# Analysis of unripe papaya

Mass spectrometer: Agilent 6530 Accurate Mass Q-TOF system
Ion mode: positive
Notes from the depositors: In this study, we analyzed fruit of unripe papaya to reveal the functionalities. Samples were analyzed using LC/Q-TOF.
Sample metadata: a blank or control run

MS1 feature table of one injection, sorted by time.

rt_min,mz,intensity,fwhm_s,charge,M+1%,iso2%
20.08,182.981,2.1e3,4,-,-,-
20.08,175.976,1.8e3,41,-,-,-
20.08,59.052,1.4e3,6,-,-,-
20.10,218.211,2.5e3,5,-,-,-
20.11,172.972,1.3e3,12,-,-,-
20.13,111.986,1.3e3,2,-,-,-
20.15,182.979,1.8e3,6,-,-,-
20.18,142.962,1.2e3,4,-,-,-
20.21,99.927,1.5e3,2,-,-,-
20.22,182.976,1.7e3,3,-,-,-
20.22,175.975,1.7e3,7,-,-,-
20.25,182.981,2.2e3,2,-,-,-
20.26,144.981,1.3e3,21,-,-,-
20.27,124.963,1.3e3,39,-,-,-
20.29,154.966,1.2e3,2,-,-,-
20.29,172.973,1.4e3,7,-,-,-
20.31,182.976,1.9e3,4,-,-,-
20.31,224.184,1.6e3,2,-,-,-
20.31,101.064,1.5e3,19,-,-,-
20.35,98.964,1.3e3,7,-,-,-
20.38,309.223,1.4e3,2,-,-,-
20.39,175.977,1.4e3,24,-,-,-
20.40,157.966,1.2e3,7,-,-,-
20.45,77.502,1.4e3,23,-,-,-
20.50,172.971,1.4e3,25,-,-,-
20.50,154.967,1.2e3,11,-,-,-
20.50,129.054,2.0e3,12,-,-,-
20.51,223.063,1.2e3,8,-,-,-
20.53,172.967,1.2e3,2,-,-,-
20.54,101.065,1.8e3,12,-,-,-
20.54,182.977,1.7e3,4,-,-,-
20.54,99.926,1.5e3,13,-,-,-
20.58,99.925,1.2e3,1,-,-,-
20.60,694.140,1.4e3,22,-,-,-
20.61,182.981,2.0e3,9,-,-,-
20.65,223.065,1.3e3,9,-,-,-
20.66,157.966,1.2e3,4,-,-,-
20.68,111.984,1.6e3,42,-,-,-
20.70,182.975,1.7e3,2,-,-,-
20.72,184.115,1.3e3,26,-,-,-
20.73,128.952,1.9e3,23,-,-,-
20.75,96.962,1.7e3,45,-,-,-
20.75,251.187,1.5e3,3,-,-,-
20.76,87.925,1.9e3,12,-,-,-
20.81,144.982,1.4e3,10,-,-,-
20.81,184.114,1.4e3,3,-,-,-
20.81,223.066,1.3e3,4,-,-,-
20.83,182.977,2.0e3,8,-,-,-
20.84,128.951,1.5e3,3,-,-,-
20.85,109.943,1.6e3,4,-,-,-
20.86,107.073,1.4e3,11,-,-,-
20.90,223.062,1.4e3,7,-,-,-
20.91,182.980,1.9e3,4,-,-,-
20.91,200.000,1.3e3,18,-,-,-
20.91,694.140,1.2e3,14,-,-,-
20.92,184.115,1.4e3,8,-,-,-
20.92,182.977,1.8e3,2,-,-,-
20.96,131.932,1.4e3,3,-,-,-
20.98,128.952,1.9e3,16,-,-,-
21.01,98.964,1.2e3,9,-,-,-
21.01,408.307,1.3e3,19,-,-,-
21.02,182.979,1.9e3,8,-,-,-
21.07,223.063,1.7e3,15,-,-,-
21.08,184.115,1.7e3,18,-,-,-
21.08,70.958,1.2e3,5,-,-,-
21.10,98.961,1.2e3,3,-,-,-
21.11,342.263,2.5e3,4,-,-,-
21.13,142.961,1.2e3,5,-,-,-
21.13,175.976,1.3e3,6,-,-,-
21.14,182.976,2.0e3,4,-,-,-
21.16,131.930,1.6e3,16,-,-,-
21.16,142.964,1.2e3,4,-,-,-
21.17,182.978,1.9e3,3,-,-,-
21.20,171.148,2.1e3,8,-,-,-
21.20,175.975,1.4e3,12,-,-,-
21.21,111.984,1.6e3,78,-,-,-
21.25,99.925,1.4e3,3,-,-,-
21.25,116.976,1.3e3,4,-,-,-
21.25,182.981,1.9e3,5,-,-,-
21.26,199.998,1.3e3,13,-,-,-
21.30,223.064,1.5e3,9,-,-,-
21.31,88.932,1.5e3,43,-,-,-
21.32,99.927,1.3e3,23,-,-,-
21.34,98.963,1.3e3,5,-,-,-
21.38,121.139,2.2e3,22,-,-,-
21.41,131.930,1.7e3,42,-,-,-
21.41,175.973,1.4e3,1,-,-,-
21.44,98.964,1.2e3,27,-,-,-
21.44,172.968,1.2e3,3,-,-,-
21.45,223.063,1.5e3,14,-,-,-
21.49,116.975,1.3e3,8,-,-,-
21.51,96.962,1.3e3,14,-,-,-
21.52,182.974,1.6e3,2,-,-,-
21.56,182.980,1.9e3,10,-,-,-
21.56,175.975,1.3e3,49,-,-,-
21.58,384.299,1.2e3,2,-,-,-
21.58,172.972,1.2e3,6,-,-,-
21.60,140.958,2.0e3,3,-,-,-
21.60,128.952,1.9e3,15,-,-,-
21.64,384.296,1.4e3,7,-,-,-
